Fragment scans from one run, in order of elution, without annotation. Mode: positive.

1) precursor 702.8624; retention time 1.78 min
(90.977) 10
(158.964) 17
(226.951) 100
(294.938) 5
(362.926) 19
(430.912) 5

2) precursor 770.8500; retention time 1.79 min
(90.977) 10
(158.964) 17
(226.951) 100
(294.938) 6
(362.926) 25
(430.913) 11

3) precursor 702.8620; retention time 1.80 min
(90.977) 8
(158.964) 15
(226.951) 100
(294.938) 6
(362.926) 19
(430.913) 4

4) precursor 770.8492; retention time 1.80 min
(90.977) 7
(158.964) 15
(226.951) 100
(294.938) 7
(362.926) 25
(430.913) 9

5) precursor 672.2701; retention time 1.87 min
(62.980) 5
(151.075) 80
(168.102) 100
(223.015) 6
(258.846) 6
(279.816) 5
(297.689) 6
(330.155) 31
(330.187) 6
(406.074) 6
(596.709) 7

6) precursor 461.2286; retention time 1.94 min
(60.045) 15
(81.098) 3
(115.087) 11
(137.023) 7
(145.028) 6
(153.056) 4
(167.070) 11
(173.060) 13
(175.038) 5
(177.054) 100
(179.070) 9
(201.055) 6
(205.085) 13
(271.297) 4
(325.105) 5
(337.113) 3
(337.184) 6
(337.221) 5
(355.114) 5
(359.147) 18
(446.339) 4
(461.227) 34

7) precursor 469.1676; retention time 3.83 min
(113.890) 1
(157.121) 1
(201.037) 2
(203.825) 1
(232.070) 7
(259.079) 5
(317.083) 25
(337.088) 2
(437.101) 2
(438.150) 6
(439.157) 3
(469.172) 100

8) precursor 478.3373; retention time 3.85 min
(83.050) 4
(120.885) 3
(240.768) 4
(280.263) 5
(298.273) 25
(316.284) 60
(389.901) 4
(478.331) 100

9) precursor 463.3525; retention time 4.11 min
(82.872) 7
(83.050) 12
(100.076) 9
(119.145) 5
(162.007) 6
(255.017) 7
(312.231) 18
(332.263) 7
(337.104) 14
(337.141) 16
(348.252) 9
(378.275) 10
(396.288) 13
(397.274) 9
(414.300) 18
(431.760) 7
(432.312) 9
(463.353) 100

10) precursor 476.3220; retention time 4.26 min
(82.871) 3
(102.954) 2
(114.091) 57
(149.015) 3
(167.826) 2
(177.052) 3
(188.857) 3
(239.987) 2
(296.256) 11
(314.135) 8
(314.236) 4
(314.268) 41
(320.660) 3
(337.081) 6
(337.119) 5
(413.284) 4
(426.429) 3
(431.297) 5
(476.316) 100

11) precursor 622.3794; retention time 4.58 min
(57.060) 3
(63.018) 3
(82.871) 5
(201.778) 4
(298.274) 15
(316.285) 29
(328.153) 14
(337.088) 8
(337.123) 9
(420.243) 4
(427.383) 4
(560.379) 8
(604.367) 6
(622.378) 100

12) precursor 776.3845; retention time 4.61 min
(179.034) 31
(197.044) 80
(255.211) 15
(286.252) 49
(445.113) 5
(482.293) 6
(504.063) 5
(644.343) 18
(758.379) 8
(776.383) 100

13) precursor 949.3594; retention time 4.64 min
(121.065) 12
(201.054) 17
(323.092) 4
(331.984) 2
(337.108) 3
(337.143) 3
(351.086) 2
(364.119) 10
(460.175) 10
(488.169) 100
(650.222) 38
(745.846) 3
(812.279) 9

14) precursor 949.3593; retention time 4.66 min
(89.913) 4
(121.065) 18
(201.054) 35
(202.820) 5
(292.860) 5
(297.110) 7
(323.093) 10
(332.022) 5
(337.088) 10
(337.123) 11
(364.117) 28
(444.939) 6
(460.175) 40
(488.170) 100
(622.229) 20
(650.221) 52
(745.717) 11
(812.272) 37
(912.184) 6

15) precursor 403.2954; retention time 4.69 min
(58.066) 5
(86.060) 32
(91.994) 1
(149.184) 1
(269.190) 2
(273.222) 1
(281.224) 1
(299.239) 1
(300.232) 2
(313.213) 1
(318.242) 23
(318.276) 1
(337.095) 2
(337.131) 2
(344.258) 8
(362.305) 21
(403.294) 100

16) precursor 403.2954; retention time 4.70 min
(58.066) 3
(72.081) 2
(86.060) 18
(95.060) 1
(133.923) 2
(273.220) 2
(281.225) 2
(299.237) 2
(318.242) 15
(344.257) 6
(362.271) 2
(362.305) 40
(403.294) 100

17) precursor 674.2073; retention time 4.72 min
(85.029) 4
(107.852) 3
(137.023) 5
(139.039) 4
(159.044) 3
(181.049) 9
(187.039) 3
(223.075) 5
(233.060) 5
(251.070) 27
(269.081) 26
(279.064) 23
(297.075) 100
(459.129) 8
(549.095) 3

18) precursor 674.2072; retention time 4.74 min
(56.889) 2
(85.029) 2
(119.086) 3
(137.023) 4
(159.044) 4
(181.050) 7
(233.058) 3
(251.069) 23
(252.127) 3
(261.054) 3
(269.080) 25
(279.064) 24
(297.075) 100
(383.039) 3
(459.127) 7

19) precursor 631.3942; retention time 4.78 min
(137.023) 26
(179.034) 17
(197.044) 100
(198.048) 34
(200.825) 8
(255.211) 19
(438.302) 18
(631.398) 77

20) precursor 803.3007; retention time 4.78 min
(121.065) 19
(137.161) 5
(187.014) 6
(201.054) 80
(256.236) 5
(270.703) 6
(297.113) 16
(323.091) 100
(364.115) 37
(370.167) 7
(387.980) 5
(460.174) 29
(476.170) 34
(488.169) 65
(622.223) 7
(638.222) 24
(650.222) 60
(666.218) 11

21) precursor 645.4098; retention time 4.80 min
(114.092) 3
(137.024) 11
(172.055) 3
(261.856) 3
(330.314) 30
(337.109) 6
(337.143) 5
(337.183) 3
(366.069) 3
(438.303) 8
(645.411) 100

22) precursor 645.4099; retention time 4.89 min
(66.056) 1
(90.011) 1
(91.867) 1
(137.023) 19
(154.049) 3
(179.034) 3
(180.038) 2
(180.065) 2
(197.044) 16
(198.048) 6
(255.210) 1
(281.064) 1
(285.257) 3
(286.253) 2
(299.075) 2
(438.299) 10
(627.336) 1
(645.418) 100

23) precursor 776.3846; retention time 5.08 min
(62.060) 5
(72.892) 4
(124.860) 5
(179.034) 22
(197.044) 61
(255.210) 13
(265.817) 6
(286.253) 100
(433.234) 6
(776.381) 55

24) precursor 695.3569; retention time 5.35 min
(68.967) 6
(148.170) 6
(231.865) 7
(232.184) 7
(514.292) 12
(515.297) 13
(601.177) 8
(633.359) 17
(649.354) 12
(651.721) 7
(677.349) 69
(695.365) 100

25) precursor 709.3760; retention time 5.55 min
(59.898) 4
(66.008) 4
(291.932) 7
(484.316) 14
(528.305) 20
(529.309) 18
(647.377) 19
(663.368) 22
(691.367) 76
(709.376) 100

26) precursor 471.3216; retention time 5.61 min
(55.055) 8
(62.061) 12
(83.050) 100
(204.102) 2
(218.117) 4
(263.885) 2
(310.216) 22
(328.225) 2
(337.195) 4
(337.230) 3
(392.257) 28
(410.268) 18
(449.122) 2

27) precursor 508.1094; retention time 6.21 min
(59.991) 5
(88.022) 16
(116.053) 100
(145.028) 2
(163.039) 33
(328.068) 2
(337.285) 3
(337.323) 4
(346.077) 14

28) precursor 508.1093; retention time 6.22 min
(59.991) 3
(88.022) 15
(116.053) 100
(163.039) 35
(328.066) 3
(337.276) 3
(337.316) 4
(346.077) 11
(477.561) 2

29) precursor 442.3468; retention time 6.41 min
(105.070) 2
(133.065) 6
(161.059) 73
(193.086) 100
(219.174) 94
(250.215) 3
(442.350) 12

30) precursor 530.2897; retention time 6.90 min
(189.926) 3
(219.174) 100
(295.095) 22
(310.108) 6
(312.122) 12
(330.861) 3
(337.403) 11
(427.824) 6

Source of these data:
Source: Zamioculcas zamiifolia
Acquired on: Orbitrap Fusion
Study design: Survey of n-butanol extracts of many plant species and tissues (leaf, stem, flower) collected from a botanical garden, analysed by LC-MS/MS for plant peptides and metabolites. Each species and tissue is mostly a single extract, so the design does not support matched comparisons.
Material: stem
Setting: botanical garden, adult live plants
Title: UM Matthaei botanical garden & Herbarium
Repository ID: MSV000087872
